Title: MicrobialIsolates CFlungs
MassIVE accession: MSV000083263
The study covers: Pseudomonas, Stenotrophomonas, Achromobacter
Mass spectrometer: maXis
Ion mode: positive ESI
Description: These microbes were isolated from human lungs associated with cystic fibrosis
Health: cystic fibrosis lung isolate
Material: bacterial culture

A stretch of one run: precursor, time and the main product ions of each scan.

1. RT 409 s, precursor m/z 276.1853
274.1790|100, 159.0670|23, 162.0542|8, 186.0903|6, 160.0700|6, 276.1848|6, 144.0401|5, 158.0586|4, 172.0717|4

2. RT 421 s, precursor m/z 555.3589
270.1838|100, 286.1797|91, 271.1854|36, 287.1807|21, 268.1694|11, 284.1941|9, 159.0694|7, 285.1990|7, 292.1602|5

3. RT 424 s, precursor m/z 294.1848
294.1847|100, 184.0748|80, 185.0809|37, 159.0683|22, 168.0800|17, 172.0767|15, 292.1648|11, 186.0847|8, 200.1098|5, 212.1028|4, 160.0727|4, 187.0859|4

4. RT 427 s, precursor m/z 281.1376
159.0683|100, 172.0752|81, 186.0919|25, 173.0809|22, 198.0926|20, 158.0603|19, 177.0412|17, 184.0780|12

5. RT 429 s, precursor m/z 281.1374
159.0667|100, 172.0744|69, 173.0819|23, 198.0884|23, 158.0585|22, 186.0887|19, 184.0768|17, 160.0738|14, 196.0757|12, 200.1057|12, 199.1008|11, 226.1197|11

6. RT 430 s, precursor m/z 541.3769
272.2019|100, 270.1860|91, 271.1881|23, 273.2037|20

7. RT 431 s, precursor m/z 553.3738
284.2000|100, 272.2000|38, 285.2034|17, 270.1826|12, 273.2045|6

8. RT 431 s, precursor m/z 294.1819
294.1823|100, 292.1655|12, 172.0737|8, 159.0662|5, 184.0759|4

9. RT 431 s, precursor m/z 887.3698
616.1766|100, 617.1806|42, 887.3725|26, 618.1830|14, 615.1865|9, 614.1785|6, 885.3871|5, 557.1530|5

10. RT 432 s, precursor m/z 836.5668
294.1830|100, 565.3755|40, 295.1844|28, 566.3795|22, 292.1648|15, 563.3636|13, 426.7742|10, 293.1735|7, 427.2798|6, 562.8690|6, 312.1941|6, 296.1884|5, 436.2816|5, 562.3710|4, 563.8835|4

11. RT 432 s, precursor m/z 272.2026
272.2043|100, 159.0700|52, 172.0769|51, 270.1852|30, 160.0730|20, 173.0819|16, 184.0759|12, 186.0907|10, 185.0821|8, 130.0647|4, 158.0591|3, 174.0879|2

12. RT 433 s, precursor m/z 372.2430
372.2439|100, 356.2116|14, 357.2151|6, 251.1523|1, 358.2184|1, 360.1817|1, 327.1838|1, 134.0983|1, 252.1548|1

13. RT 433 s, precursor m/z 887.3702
616.1780|100, 617.1805|33, 887.3735|23, 618.1808|8, 557.1584|5, 614.1819|5, 885.3674|4

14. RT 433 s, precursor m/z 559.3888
272.2005|100, 288.1954|82, 273.2035|22, 289.1981|17, 270.1840|11

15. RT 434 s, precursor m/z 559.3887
272.2007|100, 288.1951|73, 273.2032|19, 289.1974|12, 270.1844|11

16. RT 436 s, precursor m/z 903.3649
616.1761|100, 617.1771|45, 903.3634|38, 618.1832|10, 614.1754|5

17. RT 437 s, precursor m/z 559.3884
272.2006|100, 288.1954|69, 273.2030|22, 289.1978|15, 270.1851|8

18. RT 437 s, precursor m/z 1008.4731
616.1768|100, 617.1786|43, 614.1757|11, 618.1835|8, 615.1849|6

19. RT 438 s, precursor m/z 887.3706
616.1785|100, 617.1795|38, 887.3696|23, 618.1843|8, 614.1775|5, 885.3597|4

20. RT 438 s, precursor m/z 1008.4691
616.1750|100, 617.1791|44, 618.1808|11, 614.1790|7

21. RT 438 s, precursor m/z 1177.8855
357.2785|100, 785.5914|34, 358.2804|27, 786.5964|17, 375.2898|13, 787.5906|7, 339.2681|6, 359.2849|5

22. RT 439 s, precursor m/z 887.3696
616.1778|100, 617.1807|37, 887.3721|15, 618.1820|7, 614.1812|5, 885.3566|5, 557.1608|4

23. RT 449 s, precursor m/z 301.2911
282.2779|100, 283.2806|25, 252.2670|10

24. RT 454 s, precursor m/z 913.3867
616.1765|100, 617.1793|41, 913.3870|22, 618.1857|12, 614.1794|12, 320.1970|6, 617.4085|4, 618.4129|4

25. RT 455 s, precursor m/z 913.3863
616.1735|100, 320.1985|47, 617.1742|47, 913.3908|26, 617.4050|22, 618.1776|11, 618.4057|9, 614.1843|8, 615.1777|6, 321.2029|5

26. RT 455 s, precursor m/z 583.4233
298.2156|100, 286.2159|57, 299.2188|26, 284.1993|23, 287.2190|17, 300.2219|5, 285.2032|4

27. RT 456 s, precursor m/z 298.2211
298.2191|100, 159.0695|50, 172.0770|49, 173.0824|23, 160.0737|15, 186.0912|9, 184.0753|7, 198.0916|6, 158.0597|4, 185.0825|3, 199.0994|3, 200.1066|3, 296.2000|2, 174.0862|2

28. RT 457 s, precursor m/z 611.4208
298.2163|100, 314.2116|68, 299.2195|20, 315.2130|14, 296.2001|5

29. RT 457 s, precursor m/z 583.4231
298.2159|100, 286.2163|64, 299.2171|20, 284.1996|19, 285.2033|9, 287.2200|9, 320.1976|5, 296.1983|4

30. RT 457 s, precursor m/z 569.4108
298.2163|100, 272.1998|39, 299.2203|26, 270.1859|17, 273.2033|13, 314.2105|11, 296.2021|5, 300.2252|5
